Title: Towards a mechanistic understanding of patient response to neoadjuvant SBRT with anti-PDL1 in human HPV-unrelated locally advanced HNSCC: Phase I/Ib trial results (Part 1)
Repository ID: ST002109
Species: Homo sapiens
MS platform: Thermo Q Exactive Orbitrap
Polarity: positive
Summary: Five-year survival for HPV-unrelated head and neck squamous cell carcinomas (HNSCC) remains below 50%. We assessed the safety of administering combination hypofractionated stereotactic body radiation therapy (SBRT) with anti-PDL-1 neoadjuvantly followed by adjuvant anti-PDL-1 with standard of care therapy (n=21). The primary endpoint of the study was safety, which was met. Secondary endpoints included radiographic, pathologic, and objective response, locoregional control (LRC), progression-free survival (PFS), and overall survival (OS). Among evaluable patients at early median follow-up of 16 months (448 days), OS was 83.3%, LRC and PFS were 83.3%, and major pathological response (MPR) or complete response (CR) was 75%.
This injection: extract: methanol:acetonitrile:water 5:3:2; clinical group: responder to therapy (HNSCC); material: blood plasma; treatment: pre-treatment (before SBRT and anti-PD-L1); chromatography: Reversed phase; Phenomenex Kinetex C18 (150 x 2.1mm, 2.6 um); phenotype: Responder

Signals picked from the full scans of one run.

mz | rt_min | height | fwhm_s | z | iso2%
121.040 | 0.66 | 1.1e6 | 1 | - | -
241.031 | 0.66 | 1.0e6 | 3 | - | -
248.976 | 0.66 | 1.0e6 | 1 | - | -
126.022 | 0.66 | 1.0e6 | 3 | - | -
84.045 | 0.66 | 9.9e5 | 4 | - | -
215.016 | 0.66 | 9.9e5 | 1 | - | -
218.138 | 0.66 | 9.0e5 | 1 | - | -
267.058 | 0.66 | 8.8e5 | 1 | - | -
84.081 | 0.66 | 8.2e5 | 4 | - | -
152.032 | 0.66 | 8.2e5 | 3 | - | -
159.028 | 0.66 | 7.8e5 | 1 | - | -
272.955 | 0.66 | 7.3e5 | 1 | - | -
186.112 | 0.66 | 6.7e5 | 1 | - | -
88.040 | 0.66 | 5.3e5 | 2 | - | -
119.049 | 0.66 | 5.2e5 | 1 | - | -
144.102 | 0.66 | 5.2e5 | 2 | - | -
234.981 | 0.66 | 5.2e5 | 2 | - | -
172.977 | 0.66 | 5.0e5 | 2 | - | -
248.149 | 0.66 | 5.0e5 | 1 | - | -
158.117 | 0.66 | 5.0e5 | 1 | - | -
192.069 | 0.66 | 4.5e5 | 1 | - | -
236.998 | 0.66 | 4.3e5 | 1 | - | -
119.084 | 0.66 | 4.1e5 | 2 | - | -
231.972 | 0.66 | 4.1e5 | 1 | - | -
154.084 | 0.66 | 3.9e5 | 1 | - | -
85.029 | 0.66 | 3.8e5 | 1 | - | -
259.005 | 0.66 | 3.7e5 | 1 | - | -
231.054 | 0.66 | 3.6e5 | 1 | - | -
135.003 | 0.66 | 9.2e6 | 2 | 1 | -
166.086 | 0.66 | 8.0e6 | 2 | 1 | -
132.987 | 0.66 | 1.1e6 | 2 | - | -
217.104 | 0.66 | 7.9e5 | 3 | - | -
173.078 | 0.66 | 7.4e5 | 4 | - | -
261.131 | 0.66 | 4.7e5 | 2 | - | -
182.985 | 0.66 | 3.7e5 | 2 | - | -
154.990 | 0.66 | 3.6e5 | 2 | - | -
149.019 | 0.66 | 3.6e5 | 1 | - | -
636.758 | 0.67 | 8.3e5 | 2 | - | -
205.097 | 0.67 | 5.8e5 | 2 | - | -
188.071 | 0.67 | 5.2e5 | 2 | - | -
110.020 | 0.67 | 3.7e5 | 2 | - | -
164.930 | 0.67 | 6.2e6 | 2 | - | -
222.888 | 0.67 | 9.0e5 | 2 | - | -
631.803 | 0.67 | 6.6e5 | 2 | - | -
323.011 | 0.67 | 5.2e5 | 2 | - | -
180.904 | 0.67 | 5.1e5 | 2 | - | -
310.976 | 0.67 | 4.3e5 | 2 | - | -
142.948 | 0.68 | 1.1e7 | 2 | - | -
262.907 | 0.68 | 2.9e6 | 2 | - | -
659.834 | 0.68 | 1.7e6 | 5 | 1 | -
699.865 | 0.68 | 1.6e6 | 3 | 1 | -
382.865 | 0.68 | 6.7e5 | 2 | - | -
284.889 | 0.68 | 5.3e5 | 1 | - | -
183.975 | 0.68 | 5.0e5 | 2 | - | -
124.938 | 0.68 | 4.3e5 | 2 | - | -
218.984 | 0.68 | 3.8e5 | 3 | - | -
240.925 | 0.69 | 7.4e5 | 2 | - | -
88.076 | 0.69 | 5.3e5 | 9 | - | -
140.011 | 0.69 | 4.8e6 | 5 | 1 | -
131.010 | 0.69 | 8.0e5 | 5 | - | -
120.966 | 0.69 | 3.8e5 | 3 | - | -
98.985 | 0.70 | 2.1e7 | 5 | - | -
201.984 | 0.70 | 5.3e5 | 5 | - | -
79.022 | 0.71 | 1.6e6 | 9 | 1 | 5
371.101 | 0.72 | 9.0e5 | 44 | - | -
146.027 | 0.73 | 1.1e6 | 4 | - | -
123.056 | 0.73 | 5.6e5 | 14 | - | -
149.023 | 0.74 | 3.6e5 | 69 | - | -
281.922 | 0.79 | 7.7e5 | 3 | - | -
236.998 | 0.79 | 4.8e5 | 3 | 1 | -
335.977 | 0.79 | 3.6e5 | 3 | 1 | -
242.982 | 0.80 | 1.4e6 | 3 | 1 | -
473.949 | 0.81 | 4.0e5 | 2 | 1 | 31
143.034 | 0.82 | 4.0e5 | 5 | - | -
437.972 | 0.82 | 4.4e6 | 4 | 1 | 3
130.022 | 0.82 | 1.8e6 | 2 | 1 | -
393.983 | 0.82 | 9.1e5 | 4 | 1 | -
127.039 | 0.82 | 5.2e5 | 14 | 1 | 13
129.018 | 0.83 | 3.0e7 | 4 | 1 | 1
147.029 | 0.83 | 2.5e7 | 4 | 1 | 1
139.003 | 0.83 | 1.2e7 | 4 | - | -
111.008 | 0.83 | 7.1e6 | 4 | 1 | -
157.013 | 0.83 | 6.9e6 | 4 | - | -
407.043 | 0.83 | 2.4e6 | 4 | 1 | 4
68.998 | 0.83 | 1.2e6 | 4 | - | -
238.092 | 0.83 | 6.5e5 | 5 | 1 | -
87.008 | 0.83 | 5.4e5 | 4 | - | -
125.024 | 0.83 | 3.8e5 | 2 | - | -
210.061 | 0.83 | 9.2e7 | 4 | 1 | 1
215.016 | 0.83 | 6.1e7 | 5 | 1 | 1
193.034 | 0.83 | 3.1e7 | 4 | 1 | 2
175.024 | 0.83 | 2.0e7 | 4 | 1 | 1
230.990 | 0.83 | 2.8e6 | 4 | 1 | 8
212.008 | 0.83 | 1.5e6 | 8 | - | -
615.035 | 0.83 | 7.5e5 | 6 | 1 | 7
136.076 | 0.83 | 4.8e5 | 6 | 1 | -
132.102 | 0.84 | 1.0e7 | 9 | 1 | -
182.081 | 0.84 | 2.0e6 | 6 | 1 | -
402.088 | 0.84 | 1.8e6 | 4 | 1 | 3
293.098 | 0.84 | 1.3e6 | 9 | 1 | -
145.050 | 0.84 | 5.9e5 | 66 | 1 | -
256.043 | 0.84 | 4.5e5 | 3 | - | -
165.055 | 0.84 | 4.5e5 | 6 | 1 | -
308.021 | 0.85 | 1.9e6 | 5 | 2 | -
409.019 | 0.85 | 1.4e6 | 6 | 1 | 4
140.006 | 0.85 | 8.0e5 | 4 | - | -
158.017 | 0.85 | 4.2e5 | 4 | - | -
223.064 | 0.95 | 9.8e5 | 69 | - | -
236.998 | 0.95 | 3.7e5 | 10 | 1 | -
127.039 | 1.00 | 4.9e5 | 49 | - | -
166.086 | 1.15 | 3.4e6 | 20 | 1 | -
120.081 | 1.15 | 1.8e6 | 20 | 1 | -
167.013 | 1.15 | 6.0e5 | 37 | 1 | -
158.003 | 1.15 | 4.5e5 | 42 | - | -
182.985 | 1.15 | 4.2e5 | 42 | - | -
113.964 | 1.15 | 4.2e5 | 44 | - | -
125.986 | 1.15 | 4.0e5 | 37 | - | -
143.040 | 1.15 | 3.6e5 | 37 | - | -
98.513 | 1.23 | 3.8e5 | 44 | - | -
87.081 | 1.29 | 2.4e6 | 20 | - | -
104.107 | 1.29 | 1.9e6 | 8 | 1 | -
105.091 | 1.29 | 1.1e6 | 20 | 1 | -
90.527 | 1.29 | 9.5e5 | 43 | - | -
69.071 | 1.29 | 4.9e5 | 21 | - | -
99.532 | 1.32 | 4.9e5 | 44 | - | -
158.961 | 1.62 | 3.7e5 | 20 | - | -
127.039 | 1.70 | 4.2e5 | 6 | - | -
195.123 | 1.71 | 4.7e5 | 9 | 1 | -
631.802 | 1.72 | 1.8e8 | 2 | 1 | 1
614.776 | 1.72 | 9.7e7 | 2 | 1 | 2
360.967 | 1.72 | 3.4e7 | 2 | 1 | 1
632.785 | 1.72 | 7.3e6 | 2 | 1 | 1
659.834 | 1.72 | 6.9e6 | 4 | 1 | 1
636.758 | 1.72 | 4.9e6 | 4 | 1 | 2
487.872 | 1.72 | 1.8e6 | 2 | 1 | -
655.802 | 1.72 | 1.6e6 | 2 | 1 | 7
652.732 | 1.72 | 6.9e5 | 2 | 1 | 9
185.128 | 1.72 | 6.0e5 | 2 | 1 | -
367.892 | 1.72 | 5.8e5 | 5 | - | -
233.055 | 1.72 | 4.1e5 | 2 | - | -
318.959 | 1.72 | 3.9e5 | 2 | 1 | -
818.865 | 1.72 | 3.8e6 | 2 | 1 | 3
129.055 | 1.72 | 6.8e5 | 2 | - | -
101.060 | 1.72 | 4.6e5 | 2 | - | -
111.044 | 1.72 | 3.8e5 | 2 | - | -
205.097 | 1.73 | 1.2e7 | 1 | 1 | -
188.070 | 1.73 | 1.1e7 | 1 | 1 | -
146.060 | 1.73 | 4.6e5 | 1 | - | -
239.149 | 1.73 | 4.6e5 | 2 | - | -
209.138 | 1.73 | 5.4e5 | 1 | - | -
554.175 | 1.73 | 4.8e5 | 18 | - | -
261.144 | 1.73 | 4.7e5 | 1 | - | -
300.201 | 1.73 | 4.6e5 | 2 | - | -
123.081 | 1.74 | 1.1e6 | 2 | 1 | -
169.086 | 1.74 | 9.4e5 | 2 | - | -
151.075 | 1.74 | 8.6e5 | 1 | - | -
111.040 | 1.74 | 5.7e5 | 3 | - | -
505.907 | 1.74 | 3.6e5 | 2 | - | -
344.228 | 1.74 | 4.9e5 | 2 | 1 | -
247.144 | 1.75 | 9.3e5 | 1 | - | -
154.990 | 1.75 | 7.2e5 | 4 | 1 | 20
388.254 | 1.75 | 6.2e5 | 1 | - | -
167.013 | 1.75 | 5.8e5 | 2 | - | -
246.170 | 1.75 | 5.3e5 | 1 | - | -
227.175 | 1.75 | 4.0e5 | 2 | - | -
253.164 | 1.75 | 3.6e5 | 1 | - | -
396.043 | 1.76 | 2.1e6 | 1 | 1 | -
102.034 | 1.76 | 1.9e6 | 3 | - | -
139.075 | 1.76 | 1.3e6 | 3 | 1 | -
94.046 | 1.76 | 7.2e5 | 4 | - | -
130.159 | 1.76 | 5.0e5 | 2 | - | -
486.864 | 1.76 | 4.5e5 | 2 | - | -
129.102 | 1.77 | 3.9e6 | 2 | 1 | -
265.118 | 1.77 | 9.9e5 | 2 | 1 | -
235.180 | 1.78 | 8.5e5 | 2 | - | -
737.730 | 1.78 | 6.3e5 | 2 | - | -
737.507 | 1.78 | 5.8e5 | 2 | 3 | -
664.058 | 1.78 | 5.3e5 | 2 | - | -
737.619 | 1.78 | 4.6e5 | 2 | - | -
829.820 | 1.78 | 3.8e5 | 1 | - | -
187.096 | 1.79 | 8.5e7 | 2 | 1 | 1
227.089 | 1.79 | 1.1e7 | 2 | 1 | -
205.107 | 1.79 | 1.1e7 | 2 | 1 | -
129.055 | 1.79 | 4.2e6 | 2 | 1 | -
111.044 | 1.79 | 2.1e6 | 2 | - | -
147.065 | 1.79 | 1.8e6 | 2 | - | -
101.060 | 1.79 | 1.7e6 | 2 | - | -
222.134 | 1.79 | 1.0e6 | 2 | - | -
169.086 | 1.79 | 5.4e5 | 2 | - | -
83.050 | 1.79 | 4.8e5 | 2 | - | -
663.958 | 1.79 | 3.8e5 | 1 | - | -
274.092 | 1.80 | 4.1e5 | 3 | - | -
138.055 | 1.81 | 9.6e5 | 2 | - | -
416.191 | 1.82 | 1.0e6 | 3 | 1 | -
363.143 | 1.82 | 4.6e5 | 3 | 1 | -
84.058 | 1.82 | 4.2e5 | 7 | - | -
114.092 | 1.82 | 1.9e7 | 3 | 1 | -
286.201 | 1.82 | 5.1e5 | 3 | - | -
155.118 | 1.82 | 4.1e5 | 3 | - | -
430.171 | 1.83 | 1.4e6 | 3 | 1 | -
395.133 | 1.83 | 5.6e5 | 3 | - | -
245.138 | 1.83 | 2.5e6 | 3 | 1 | -
110.020 | 1.83 | 1.4e6 | 7 | - | -
285.131 | 1.84 | 1.6e6 | 2 | 1 | -
263.149 | 1.84 | 1.1e6 | 3 | 1 | -
308.206 | 1.84 | 7.1e5 | 2 | - | -
122.547 | 1.84 | 6.1e5 | 3 | - | -
104.107 | 1.85 | 6.5e5 | 3 | - | -
177.091 | 1.85 | 4.9e5 | 2 | - | -
128.107 | 1.85 | 4.6e6 | 2 | 1 | -
84.082 | 1.85 | 1.7e6 | 17 | - | -
177.073 | 1.85 | 8.8e5 | 3 | 2 | -
69.071 | 1.85 | 8.1e5 | 1 | - | -
136.062 | 1.85 | 7.4e5 | 67 | - | -
288.217 | 1.85 | 6.3e5 | 2 | - | -
310.201 | 1.85 | 4.2e5 | 2 | - | -
137.133 | 1.85 | 4.0e5 | 3 | - | -
215.128 | 1.86 | 1.6e8 | 2 | 1 | 1
233.138 | 1.86 | 1.2e8 | 2 | 1 | 1
255.120 | 1.86 | 5.0e7 | 3 | 1 | 1
129.055 | 1.86 | 2.5e7 | 2 | 1 | 1
147.065 | 1.86 | 1.9e7 | 2 | 1 | 1
250.165 | 1.86 | 1.6e7 | 2 | 1 | 1
111.044 | 1.86 | 1.0e7 | 2 | 1 | -
197.117 | 1.86 | 7.8e6 | 2 | 1 | -
101.060 | 1.86 | 7.4e6 | 2 | 1 | -
278.196 | 1.86 | 5.6e6 | 2 | 1 | -
105.091 | 1.86 | 3.0e6 | 2 | 1 | -
83.050 | 1.86 | 2.8e6 | 2 | - | -
487.251 | 1.86 | 2.8e6 | 2 | 1 | 6
87.081 | 1.86 | 2.4e6 | 2 | 1 | -
179.107 | 1.86 | 9.2e5 | 2 | - | -
153.091 | 1.86 | 8.2e5 | 3 | - | -
252.112 | 1.86 | 7.9e5 | 3 | 2 | -
142.086 | 1.86 | 5.2e5 | 3 | - | -
74.061 | 1.86 | 4.0e5 | 4 | - | -
80.050 | 1.86 | 3.6e5 | 2 | - | -
256.154 | 1.86 | 2.9e6 | 2 | 1 | -
271.094 | 1.86 | 1.9e6 | 3 | 1 | 8
146.118 | 1.86 | 6.0e5 | 2 | - | -
509.233 | 1.86 | 5.0e5 | 3 | 1 | -
239.146 | 1.86 | 4.9e5 | 2 | - | -
519.188 | 1.86 | 4.0e5 | 2 | - | -
465.269 | 1.86 | 3.8e5 | 1 | - | -
503.216 | 1.86 | 3.6e5 | 2 | - | -
522.356 | 1.87 | 7.8e5 | 7 | 1 | -
113.060 | 1.87 | 6.0e5 | 5 | - | -
170.081 | 1.87 | 3.6e5 | 3 | - | -
187.096 | 1.87 | 9.5e6 | 2 | 1 | -
355.136 | 1.87 | 4.2e6 | 2 | 1 | 3
333.154 | 1.87 | 4.0e6 | 2 | 1 | -
205.107 | 1.87 | 5.6e5 | 2 | - | -
86.097 | 1.87 | 5.5e5 | 4 | - | -
315.143 | 1.87 | 3.7e5 | 2 | - | -
350.181 | 1.88 | 9.6e6 | 2 | 1 | 2
298.178 | 1.88 | 1.1e6 | 3 | 1 | -
213.196 | 1.88 | 9.7e5 | 4 | 1 | -
253.120 | 1.88 | 4.6e6 | 3 | 1 | -
167.047 | 1.88 | 9.9e5 | 3 | - | -
275.102 | 1.88 | 3.6e5 | 2 | - | -
314.232 | 1.89 | 5.0e5 | 3 | 1 | -
229.143 | 1.90 | 8.0e5 | 3 | 1 | -
86.097 | 1.90 | 5.1e5 | 2 | - | -
313.162 | 1.90 | 4.6e5 | 2 | 1 | -
254.138 | 1.90 | 4.9e6 | 2 | 1 | -
74.097 | 1.90 | 3.2e6 | 11 | 1 | -
408.222 | 1.90 | 2.5e6 | 2 | 1 | 4
273.169 | 1.90 | 2.0e6 | 2 | 1 | -
520.340 | 1.90 | 1.5e6 | 7 | - | -
413.178 | 1.90 | 1.3e6 | 2 | 1 | -
97.077 | 1.90 | 1.3e6 | 12 | 1 | -
114.074 | 1.90 | 1.1e6 | 7 | - | -
191.107 | 1.90 | 9.7e5 | 2 | 1 | -
336.238 | 1.90 | 8.3e5 | 3 | 1 | -
219.102 | 1.90 | 6.5e5 | 2 | - | -
391.196 | 1.90 | 4.2e5 | 3 | 1 | -
102.128 | 1.90 | 3.9e5 | 10 | - | -
291.180 | 1.90 | 3.7e5 | 4 | - | -
240.159 | 1.91 | 4.0e6 | 2 | 1 | -
205.122 | 1.91 | 3.6e6 | 3 | 1 | -
373.185 | 1.91 | 1.5e6 | 3 | 1 | -
159.117 | 1.91 | 1.2e6 | 2 | 1 | -
84.058 | 1.92 | 8.5e5 | 12 | - | -
183.078 | 1.92 | 5.7e5 | 3 | - | -
83.061 | 1.92 | 1.1e8 | 13 | 1 | -
316.248 | 1.92 | 7.5e5 | 3 | 1 | -
399.142 | 1.92 | 5.0e5 | 2 | 1 | -
521.343 | 1.92 | 4.4e5 | 6 | - | -
361.185 | 1.93 | 2.8e7 | 2 | 1 | 3
378.212 | 1.93 | 2.2e7 | 2 | 1 | 3
343.175 | 1.93 | 7.9e6 | 2 | 1 | 3
383.167 | 1.93 | 7.3e6 | 2 | 1 | 3
406.243 | 1.93 | 4.6e6 | 3 | 1 | 4
496.339 | 1.94 | 2.3e7 | 8 | 1 | 5
703.574 | 1.94 | 3.4e6 | 9 | 1 | 11
544.340 | 1.94 | 1.5e6 | 7 | 1 | -
525.374 | 1.94 | 9.5e5 | 10 | - | -
748.584 | 1.94 | 5.6e5 | 9 | - | -
169.086 | 1.94 | 1.3e6 | 3 | 1 | -
809.587 | 1.94 | 3.7e5 | 10 | - | -
436.254 | 1.96 | 5.8e6 | 3 | 1 | 4
401.217 | 1.96 | 4.8e6 | 3 | 1 | 3
441.209 | 1.96 | 2.1e6 | 3 | 1 | 4
274.274 | 1.96 | 1.0e6 | 3 | 1 | -
464.285 | 1.97 | 2.5e6 | 3 | 1 | 4
419.227 | 1.97 | 1.9e6 | 3 | 1 | 4
241.227 | 1.97 | 1.0e6 | 4 | 1 | -
275.185 | 1.97 | 7.3e5 | 3 | 1 | -
701.559 | 1.97 | 5.5e5 | 10 | 1 | -
104.108 | 1.97 | 5.4e5 | 2 | - | -
186.131 | 1.97 | 4.8e5 | 7 | - | -
343.286 | 1.97 | 4.4e5 | 8 | 2 | -
758.569 | 1.98 | 7.3e6 | 10 | 1 | -
524.371 | 1.98 | 3.1e6 | 10 | - | -
782.569 | 1.98 | 2.5e6 | 10 | - | -
761.588 | 1.98 | 2.1e6 | 10 | 1 | -
784.584 | 1.98 | 1.9e6 | 9 | 1 | -
223.096 | 1.98 | 1.8e6 | 3 | 1 | -
181.086 | 1.98 | 1.3e6 | 2 | 1 | -
184.073 | 1.98 | 1.2e6 | 9 | - | -
808.584 | 1.98 | 7.8e5 | 10 | - | -
257.175 | 1.98 | 7.7e5 | 3 | 1 | -
774.600 | 1.98 | 7.5e5 | 10 | 1 | -
734.569 | 1.98 | 7.2e5 | 10 | - | -
518.322 | 1.98 | 4.7e5 | 9 | 1 | -
807.572 | 1.98 | 3.8e5 | 9 | - | -
760.584 | 1.99 | 4.7e6 | 10 | - | -
786.600 | 1.99 | 2.3e6 | 10 | 1 | 18
783.572 | 1.99 | 1.2e6 | 10 | - | -
564.301 | 1.99 | 1.1e6 | 2 | 1 | 6
806.569 | 1.99 | 8.1e5 | 9 | - | -
547.275 | 1.99 | 5.5e5 | 2 | 1 | 5
810.599 | 1.99 | 4.1e5 | 10 | - | -
313.237 | 2.01 | 5.2e5 | 3 | 1 | -
447.258 | 2.02 | 6.4e5 | 3 | 1 | 4
223.064 | 2.04 | 1.9e6 | 2 | 1 | 10
592.332 | 2.04 | 1.4e6 | 2 | 1 | 6
575.306 | 2.04 | 8.8e5 | 2 | 1 | 8
228.196 | 2.04 | 4.6e5 | 2 | 1 | -
597.288 | 2.04 | 3.9e5 | 3 | 1 | -
104.107 | 2.08 | 1.0e6 | 2 | - | -
158.154 | 2.11 | 4.1e5 | 3 | 1 | -
104.107 | 2.12 | 4.8e5 | 2 | - | -
197.165 | 2.15 | 1.0e6 | 2 | 1 | -
415.211 | 2.15 | 5.6e5 | 5 | 1 | 4
418.243 | 2.17 | 4.1e5 | 3 | 1 | -
446.274 | 2.26 | 1.6e6 | 2 | 1 | 4
451.230 | 2.26 | 8.5e5 | 2 | 1 | 4
429.248 | 2.26 | 5.9e5 | 2 | 1 | 3
104.107 | 2.30 | 6.2e5 | 2 | - | -
637.319 | 2.32 | 3.7e5 | 3 | 1 | 8
632.364 | 2.32 | 3.7e5 | 3 | 1 | 8
426.357 | 2.34 | 5.0e5 | 3 | 1 | -
100.040 | 2.39 | 1.6e6 | 27 | 1 | -
117.066 | 2.39 | 8.1e5 | 38 | 1 | -
665.350 | 2.41 | 4.5e5 | 2 | 1 | 8
660.395 | 2.41 | 3.6e5 | 2 | 1 | 10
104.107 | 2.43 | 5.1e5 | 2 | 1 | -
104.107 | 2.57 | 4.9e5 | 2 | - | -
74.097 | 2.57 | 3.7e5 | 29 | - | -
338.341 | 2.60 | 4.9e6 | 4 | 1 | 3
104.107 | 2.68 | 4.1e5 | 3 | - | -
104.107 | 2.74 | 5.0e5 | 3 | 1 | -
104.107 | 2.88 | 5.4e5 | 2 | 1 | -
104.107 | 2.91 | 5.5e5 | 2 | - | -
104.107 | 3.08 | 5.2e5 | 2 | - | -
104.107 | 3.22 | 4.2e5 | 2 | - | -
104.107 | 3.34 | 4.0e5 | 1 | - | -
111.092 | 3.35 | 1.4e6 | 1 | 1 | -
98.072 | 3.40 | 1.7e6 | 35 | 1 | -
75.056 | 3.40 | 8.1e5 | 42 | 1 | -
69.046 | 3.40 | 3.8e5 | 12 | - | -
140.082 | 3.41 | 1.2e7 | 84 | 1 | -
71.061 | 3.41 | 2.0e6 | 42 | - | -
72.045 | 3.41 | 7.9e5 | 37 | - | -
84.045 | 3.41 | 4.4e5 | 42 | - | -
138.066 | 3.46 | 1.4e6 | 43 | 1 | -
68.050 | 3.46 | 8.4e5 | 35 | - | -
120.056 | 3.46 | 6.7e5 | 31 | - | -
100.064 | 3.46 | 4.7e6 | 31 | - | -
110.020 | 3.48 | 4.2e5 | 3 | - | -
74.097 | 3.49 | 4.6e5 | 17 | - | -
758.568 | 3.55 | 3.9e5 | 2 | 1 | -
135.079 | 3.56 | 5.2e5 | 37 | - | -
101.071 | 3.60 | 2.3e6 | 42 | - | -
148.087 | 3.62 | 4.9e5 | 28 | - | -
123.055 | 3.62 | 4.1e5 | 37 | - | -
113.071 | 3.62 | 5.2e6 | 37 | 1 | -
179.093 | 3.62 | 3.8e6 | 40 | - | -
72.069 | 3.62 | 2.2e6 | 31 | 1 | -
96.056 | 3.62 | 6.7e5 | 23 | - | -
121.064 | 3.62 | 6.1e5 | 35 | - | -
82.049 | 3.62 | 3.9e5 | 26 | - | -
107.061 | 3.62 | 3.7e5 | 33 | - | -
81.045 | 3.64 | 7.6e6 | 26 | - | -
99.056 | 3.64 | 4.6e6 | 23 | 1 | 1
85.040 | 3.64 | 4.6e6 | 32 | - | -
76.040 | 3.64 | 3.2e6 | 7 | 1 | -
85.077 | 3.64 | 2.5e6 | 23 | - | -
124.051 | 3.64 | 1.6e6 | 35 | - | -
